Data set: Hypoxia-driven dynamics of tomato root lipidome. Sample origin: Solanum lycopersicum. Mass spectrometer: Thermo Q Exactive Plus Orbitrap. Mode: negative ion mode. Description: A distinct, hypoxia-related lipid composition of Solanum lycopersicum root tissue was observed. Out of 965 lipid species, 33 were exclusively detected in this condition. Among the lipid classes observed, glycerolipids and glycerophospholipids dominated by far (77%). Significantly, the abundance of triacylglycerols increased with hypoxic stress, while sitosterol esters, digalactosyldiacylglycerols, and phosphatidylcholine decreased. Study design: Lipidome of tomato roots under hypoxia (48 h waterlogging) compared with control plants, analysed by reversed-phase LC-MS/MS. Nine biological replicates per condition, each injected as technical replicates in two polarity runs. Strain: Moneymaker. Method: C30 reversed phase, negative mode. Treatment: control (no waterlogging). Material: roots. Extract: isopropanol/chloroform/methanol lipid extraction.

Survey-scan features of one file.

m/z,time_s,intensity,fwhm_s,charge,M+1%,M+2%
112.945,340,5.8e4,12,-,-,-
131.914,340,3.1e5,9,-,-,-
101.932,340,3.1e5,9,-,-,-
144.916,340,9.1e4,9,-,-,-
112.980,340,6.8e4,24,-,-,-
134.893,344,4.2e5,13,-,-,-
114.933,344,3.1e5,10,-,-,-
115.959,344,8.0e4,8,-,-,-
418.876,344,8.8e4,42,-,-,-
113.023,344,8.5e4,2,-,-,-
193.931,344,5.7e4,21,-,-,-
115.915,345,7.4e4,4,-,-,-
100.924,349,3.3e5,7,-,-,-
130.928,349,2.2e5,23,-,-,-
144.980,349,7.5e4,6,-,-,-
144.917,349,8.9e4,18,-,-,-
144.866,349,7.4e4,20,-,-,-
299.259,350,5.9e4,11,1,29,-
117.918,350,3.2e5,2,-,-,-
100.924,351,2.8e5,3,-,-,-
112.981,351,5.7e4,7,-,-,-
113.023,352,8.6e4,3,-,-,-
144.917,354,6.6e4,8,-,-,-
158.969,354,6.0e4,4,-,-,-
115.915,354,7.5e4,15,-,-,-
655.159,355,5.4e4,7,-,-,-
160.973,357,3.5e5,14,1,4,-
100.924,357,2.8e5,3,-,-,-
356.165,357,7.8e4,7,-,-,-
501.314,357,6.0e4,14,-,-,-
402.161,357,5.7e4,17,-,-,-
112.945,358,1.2e5,8,-,-,-
113.023,358,1.3e5,10,-,-,-
148.938,358,7.1e4,96,-,-,-
115.915,358,6.8e4,8,-,-,-
112.946,360,7.6e4,3,-,-,-
118.931,360,6.6e4,41,-,-,-
131.914,360,2.8e5,20,-,-,-
112.980,360,1.2e5,11,-,-,-
144.916,360,7.1e4,10,-,-,-
384.161,362,7.3e4,20,-,-,-
117.918,362,3.4e5,15,-,-,-
115.879,362,7.7e4,8,-,-,-
115.915,362,7.5e4,9,-,-,-
101.932,363,3.0e5,31,-,-,-
112.981,363,1.1e5,13,-,-,-
112.987,365,1.2e5,20,-,-,-
112.980,366,1.3e5,9,-,-,-
113.987,367,4.3e5,18,-,-,-
160.973,368,4.1e5,11,-,-,-
113.022,368,1.3e5,3,-,-,-
158.981,368,8.4e4,10,-,-,-
159.038,368,7.6e4,5,-,-,-
468.143,368,7.0e4,21,-,-,-
514.133,368,2.3e5,19,1,43,11
255.233,368,8.1e4,10,1,20,-
180.972,368,7.8e4,26,-,-,-
398.161,369,9.6e4,19,-,-,-
146.922,369,1.6e5,25,-,-,-
610.390,369,6.6e4,5,1,48,-
248.960,370,1.4e5,10,-,-,-
301.238,370,7.2e4,11,-,-,-
115.915,370,7.0e4,12,-,-,-
148.938,370,6.0e4,23,-,-,-
294.950,370,5.4e4,8,-,-,-
117.918,371,3.1e5,7,-,-,-
112.980,371,1.2e5,10,-,-,-
112.945,371,1.2e5,10,-,-,-
115.879,371,7.3e4,14,-,-,-
113.022,371,1.1e5,2,-,-,-
112.981,371,1.1e5,5,-,-,-
158.982,373,6.1e4,4,-,-,-
133.922,374,4.6e5,21,-,-,-
113.022,374,9.0e4,4,-,-,-
128.927,375,5.6e4,61,-,-,-
100.924,375,2.7e5,13,-,-,-
115.959,375,7.1e4,4,-,-,-
130.928,376,1.8e5,10,-,-,-
144.916,376,7.2e4,19,-,-,-
144.977,376,5.6e4,7,-,-,-
115.915,377,7.3e4,11,-,-,-
115.960,378,7.8e4,3,-,-,-
100.924,378,2.8e5,2,-,-,-
144.866,379,6.0e4,5,-,-,-
144.917,380,6.1e4,6,-,-,-
133.922,381,4.5e5,6,-,-,-
100.924,381,3.0e5,5,-,-,-
113.023,381,1.2e5,4,-,-,-
144.978,381,6.9e4,11,-,-,-
112.980,381,1.0e5,11,-,-,-
115.915,381,7.9e4,7,-,-,-
115.959,382,7.6e4,10,-,-,-
112.946,383,1.1e5,8,-,-,-
115.880,383,7.8e4,12,-,-,-
596.393,383,1.2e5,8,1,31,-
146.922,384,1.4e5,8,-,-,-
113.023,384,1.3e5,7,-,-,-
158.981,384,6.2e4,5,-,-,-
112.981,384,1.1e5,7,-,-,-
248.960,384,8.2e4,6,-,-,-
424.177,384,5.9e4,8,1,26,-
381.174,385,4.6e5,9,1,19,-
540.149,385,1.3e5,12,1,49,-
281.249,385,8.8e4,6,1,23,-
655.159,385,7.7e4,6,1,56,35
144.980,385,5.7e4,7,-,-,-
410.177,386,8.1e4,10,-,-,-
115.915,386,7.1e4,10,-,-,-
112.980,386,1.2e5,15,-,-,-
327.254,386,6.9e4,9,-,-,-
158.967,386,5.9e4,9,-,-,-
494.159,386,5.5e4,17,-,-,-
100.924,388,2.9e5,4,-,-,-
130.928,389,2.1e5,9,-,-,-
144.916,389,8.5e4,20,-,-,-
113.022,389,7.7e4,6,-,-,-
100.924,390,2.7e5,2,-,-,-
144.867,391,5.7e4,4,-,-,-
114.933,393,2.7e5,3,-,-,-
113.023,393,9.1e4,3,-,-,-
144.979,393,7.1e4,4,-,-,-
115.915,393,8.0e4,12,-,-,-
244.848,393,7.7e4,26,-,-,-
100.924,394,3.2e5,4,-,-,-
115.878,394,8.1e4,11,-,-,-
257.908,394,2.5e5,16,-,-,-
499.364,394,1.2e5,25,1,41,8
213.918,394,9.2e4,14,-,-,-
115.915,394,8.4e4,9,-,-,-
144.865,394,7.6e4,10,-,-,-
179.891,394,6.7e4,16,-,-,-
335.912,394,6.4e4,15,-,-,-
371.886,395,5.8e4,14,1,23,-
134.893,399,4.3e5,9,-,-,-
114.933,399,3.3e5,11,-,-,-
131.914,399,3.0e5,52,-,-,-
115.915,400,9.5e4,8,-,-,-
144.916,400,9.5e4,16,-,-,-
116.924,402,5.5e4,22,-,-,-
117.918,402,3.9e5,37,-,-,-
101.932,402,3.3e5,33,-,-,-
130.928,402,2.1e5,18,-,-,-
113.023,402,1.2e5,7,-,-,-
115.959,402,8.9e4,11,-,-,-
144.979,402,7.8e4,12,-,-,-
134.893,403,4.6e5,10,-,-,-
115.880,403,5.9e4,2,-,-,-
112.945,405,9.1e4,3,-,-,-
144.865,405,6.1e4,3,-,-,-
112.980,405,1.1e5,8,-,-,-
113.023,406,1.3e5,4,-,-,-
112.980,407,9.8e4,8,-,-,-
115.880,407,8.1e4,5,-,-,-
100.924,407,3.0e5,5,-,-,-
115.915,407,8.6e4,7,-,-,-
114.933,411,3.3e5,13,-,-,-
144.916,411,8.3e4,10,-,-,-
116.924,412,6.4e4,18,-,-,-
115.879,412,8.5e4,6,-,-,-
112.980,413,1.2e5,10,-,-,-
115.915,413,8.8e4,10,-,-,-
148.938,413,6.0e4,26,-,-,-
115.960,414,8.0e4,3,-,-,-
309.207,416,1.6e5,8,1,25,-
113.023,416,1.4e5,4,-,-,-
134.921,416,1.3e5,82,-,-,-
158.990,416,7.4e4,41,-,-,-
158.967,416,6.9e4,19,-,-,-
159.040,416,6.1e4,5,-,-,-
414.171,416,2.8e5,18,1,28,-
103.039,416,7.9e4,180,-,-,-
465.304,416,7.4e4,8,1,46,-
117.918,417,3.6e5,7,-,-,-
130.928,417,2.3e5,17,-,-,-
369.174,417,1.4e5,17,-,-,-
112.980,418,1.2e5,10,-,-,-
112.980,418,1.2e5,9,-,-,-
112.945,418,1.1e5,14,-,-,-
115.915,418,9.0e4,9,-,-,-
158.967,418,6.6e4,2,-,-,-
135.894,418,6.1e4,70,-,-,-
158.909,418,6.0e4,7,-,-,-
113.023,420,1.3e5,5,-,-,-
159.038,420,5.5e4,8,-,-,-
144.916,420,8.7e4,13,-,-,-
112.946,420,6.2e4,2,-,-,-
158.968,420,6.1e4,7,-,-,-
100.924,420,3.1e5,7,-,-,-
113.023,421,1.1e5,4,-,-,-
115.916,424,7.3e4,9,-,-,-
121.028,425,1.4e5,49,-,-,-
210.916,425,9.6e4,147,-,-,-
112.980,428,8.5e4,12,-,-,-
115.915,428,7.6e4,6,-,-,-
144.917,428,8.4e4,20,-,-,-
113.023,429,1.2e5,3,-,-,-
100.924,430,3.0e5,5,-,-,-
131.914,430,2.6e5,5,-,-,-
605.406,430,1.5e5,7,1,39,11
115.915,430,7.9e4,4,-,-,-
115.960,430,7.3e4,4,-,-,-
198.864,430,7.1e4,18,-,-,-
144.980,430,6.6e4,4,-,-,-
112.946,430,6.4e4,2,-,-,-
561.379,430,1.9e5,8,1,38,9
121.028,430,1.3e5,15,-,-,-
148.938,430,5.6e4,20,-,-,-
115.879,431,7.7e4,7,-,-,-
440.187,432,6.1e4,5,1,35,-
112.981,432,7.1e4,6,-,-,-
100.924,433,3.1e5,4,-,-,-
115.915,433,7.5e4,6,-,-,-
113.023,435,1.0e5,8,-,-,-
113.024,436,5.7e4,6,-,-,-
112.980,437,8.3e4,12,-,-,-
115.915,437,7.1e4,5,-,-,-
103.039,437,7.1e4,7,-,-,-
144.916,440,9.5e4,12,-,-,-
115.878,440,8.7e4,12,-,-,-
144.865,440,8.3e4,5,-,-,-
115.915,441,9.6e4,7,-,-,-
144.927,441,8.5e4,25,-,-,-
114.933,441,3.3e5,18,-,-,-
605.406,443,2.2e5,21,-,-,-
101.940,443,1.8e5,116,-,-,-
113.023,443,1.2e5,11,-,-,-
115.959,443,8.9e4,6,-,-,-
144.978,443,8.7e4,6,-,-,-
115.915,444,8.9e4,4,-,-,-
117.924,445,1.3e5,29,-,-,-
149.936,445,4.5e5,2,-,-,-
144.916,445,9.1e4,10,-,-,-
115.916,446,7.5e4,4,-,-,-
214.909,446,5.5e4,25,-,-,-
610.409,447,9.7e4,6,1,28,-
112.981,447,7.7e4,6,-,-,-
116.924,447,5.9e4,50,-,-,-
115.915,451,9.6e4,10,-,-,-
112.946,451,7.6e4,11,-,-,-
146.921,452,3.3e5,114,1,7,-
173.925,452,2.6e5,66,-,-,-
606.409,452,1.1e5,18,-,-,-
144.916,452,9.9e4,14,-,-,-
112.980,452,9.0e4,20,-,-,-
102.930,452,8.7e4,31,-,-,-
117.918,452,3.9e5,59,-,-,-
101.932,452,3.8e5,35,-,-,-
114.933,452,3.6e5,31,-,-,-
130.928,452,2.5e5,29,-,-,-
134.921,452,1.5e5,28,-,-,-
121.028,452,1.4e5,35,1,12,-
160.934,452,1.2e5,202,-,-,-
101.923,452,1.1e5,45,-,-,-
115.924,453,1.1e5,179,-,-,-
832.535,453,5.5e4,10,1,51,-
115.879,453,9.3e4,7,-,-,-
144.866,453,7.8e4,7,-,-,-
131.914,454,3.3e5,17,-,-,-
115.915,454,9.8e4,16,-,-,-
112.945,454,7.9e4,6,-,-,-
128.927,454,6.2e4,66,-,-,-
158.967,454,5.7e4,7,-,-,-
148.938,454,5.5e4,17,-,-,-
115.960,455,7.1e4,7,-,-,-
144.980,455,6.2e4,5,-,-,-
115.959,457,8.4e4,7,-,-,-
144.917,458,8.7e4,16,-,-,-
119.923,458,8.0e4,112,-,-,-
134.920,459,1.1e5,7,-,-,-
130.928,460,2.1e5,7,-,-,-
113.023,460,1.2e5,8,-,-,-
112.980,460,9.5e4,16,-,-,-
144.978,460,7.7e4,7,1,14,-
580.362,461,2.8e5,13,1,32,-
522.356,462,3.7e5,8,1,28,6
112.945,463,8.0e4,8,-,-,-
449.364,463,7.9e4,9,1,35,-
115.879,463,7.6e4,8,-,-,-
144.866,463,6.9e4,8,-,-,-
144.980,464,5.9e4,4,-,-,-
100.924,467,3.0e5,6,-,-,-
144.916,467,7.9e4,8,-,-,-
734.476,467,5.6e4,7,1,38,-
130.928,468,2.1e5,7,-,-,-
115.915,468,7.5e4,19,-,-,-
113.023,469,1.2e5,7,-,-,-
134.920,469,1.2e5,9,-,-,-
144.867,470,5.8e4,11,-,-,-
115.916,471,6.4e4,8,-,-,-
133.922,471,4.5e5,7,-,-,-
117.924,471,9.9e4,14,-,-,-
744.482,471,6.7e4,11,1,55,-
213.910,472,1.6e5,332,-,-,-
144.917,472,7.9e4,6,-,-,-
100.924,473,2.8e5,3,-,-,-
144.980,473,6.4e4,7,-,-,-
113.023,473,1.1e5,6,-,-,-
112.980,474,9.6e4,19,-,-,-
115.915,475,8.0e4,12,-,-,-
148.938,475,5.7e4,49,-,-,-
144.916,475,9.1e4,20,-,-,-
840.540,475,8.0e4,21,1,52,-
144.865,475,7.3e4,6,-,-,-
131.914,476,2.7e5,59,-,-,-
130.928,476,2.1e5,4,-,-,-
134.921,476,1.1e5,19,-,-,-
117.924,476,1.1e5,8,-,-,-
112.945,476,1.0e5,6,-,-,-
115.879,476,7.7e4,6,-,-,-
149.936,477,4.2e5,6,-,-,-
327.290,477,8.8e4,7,-,-,-
729.178,479,7.4e4,6,1,63,44
112.980,480,1.2e5,16,-,-,-
115.960,480,7.2e4,7,-,-,-
101.923,481,7.9e4,77,-,-,-
117.918,482,3.1e5,6,-,-,-
114.933,482,3.1e5,21,-,-,-
100.924,482,2.5e5,6,-,-,-
128.927,482,5.6e4,23,-,-,-
744.482,484,7.1e4,6,-,-,-
113.023,485,1.3e5,3,-,-,-
113.023,486,1.7e5,9,-,-,-
399.348,486,8.9e4,8,1,24,-
112.980,489,1.5e5,10,-,-,-
158.967,489,5.6e4,8,-,-,-
133.922,490,4.0e5,15,-,-,-
542.164,490,1.1e5,12,1,48,-
113.987,491,4.3e5,54,-,-,-
112.946,491,1.2e5,7,-,-,-
280.898,491,7.5e4,16,-,-,-
752.487,491,6.8e4,12,1,50,-
100.924,491,2.8e5,10,-,-,-
256.906,492,1.4e5,16,-,-,-
144.916,492,7.2e4,11,-,-,-
130.928,492,1.9e5,10,-,-,-
115.915,492,8.1e4,19,-,-,-
336.856,492,7.8e4,17,-,-,-
144.979,493,5.7e4,7,-,-,-
149.936,493,4.3e5,4,-,-,-
115.960,493,6.8e4,12,-,-,-
134.893,494,4.7e5,8,-,-,-
259.901,494,3.1e5,18,-,-,-
271.016,494,6.3e4,15,-,-,-
593.406,496,1.6e5,6,1,34,-
248.960,496,1.4e5,15,-,-,-
113.024,496,1.0e5,4,-,-,-
115.880,496,7.6e4,12,-,-,-
115.961,496,6.0e4,4,-,-,-
428.187,497,4.4e5,14,1,29,-
117.918,497,3.3e5,36,-,-,-
383.189,497,3.1e5,14,1,21,-
136.890,497,1.8e5,24,-,-,-
260.899,497,8.6e4,16,-,-,-
135.894,497,6.4e4,14,-,-,-
187.888,497,6.4e4,11,-,-,-
133.922,498,4.4e5,25,-,-,-
160.973,498,3.6e5,34,1,5,-
130.928,498,2.1e5,5,-,-,-
112.945,498,1.4e5,7,-,-,-
224.880,498,1.3e5,16,-,-,-
221.878,498,1.2e5,14,-,-,-
117.924,498,9.6e4,27,-,-,-
953.547,498,5.5e4,9,-,-,-
149.936,498,4.5e5,42,-,-,-
101.932,498,3.3e5,86,-,-,-
222.878,498,3.1e5,17,-,-,-
219.878,498,2.1e5,17,-,-,-
220.877,498,2.0e5,18,-,-,-
216.879,498,1.6e5,18,-,-,-
112.980,498,1.5e5,13,-,-,-
134.921,498,1.2e5,28,-,-,-
218.877,498,1.1e5,19,-,-,-
190.887,498,9.5e4,7,-,-,-
837.482,498,7.0e4,10,-,-,-
144.917,498,6.8e4,19,-,-,-
188.887,498,6.1e4,7,-,-,-
184.889,498,5.8e4,13,-,-,-
113.987,499,4.3e5,6,-,-,-
115.915,499,7.0e4,22,-,-,-
159.039,499,6.9e4,11,-,-,-
619.421,500,2.5e5,21,1,43,14
261.914,500,9.2e4,26,-,-,-
115.916,500,7.0e4,3,-,-,-
127.039,500,5.6e4,10,-,-,-
144.978,500,5.6e4,9,-,-,-
158.981,503,5.8e4,8,-,-,-
130.928,504,1.6e5,6,-,-,-
144.917,504,5.8e4,16,-,-,-
113.987,505,3.9e5,8,-,-,-
112.980,505,1.3e5,5,-,-,-
113.925,506,4.4e5,8,-,-,-
113.023,506,1.6e5,6,-,-,-
112.980,506,1.4e5,14,-,-,-
158.990,506,8.6e4,7,-,-,-
158.967,506,5.6e4,11,-,-,-
624.424,507,3.4e5,11,-,-,-
625.428,509,1.1e5,19,-,-,-
112.946,510,1.0e5,3,-,-,-
176.912,513,6.0e4,2,-,-,-
130.928,514,1.7e5,6,-,-,-
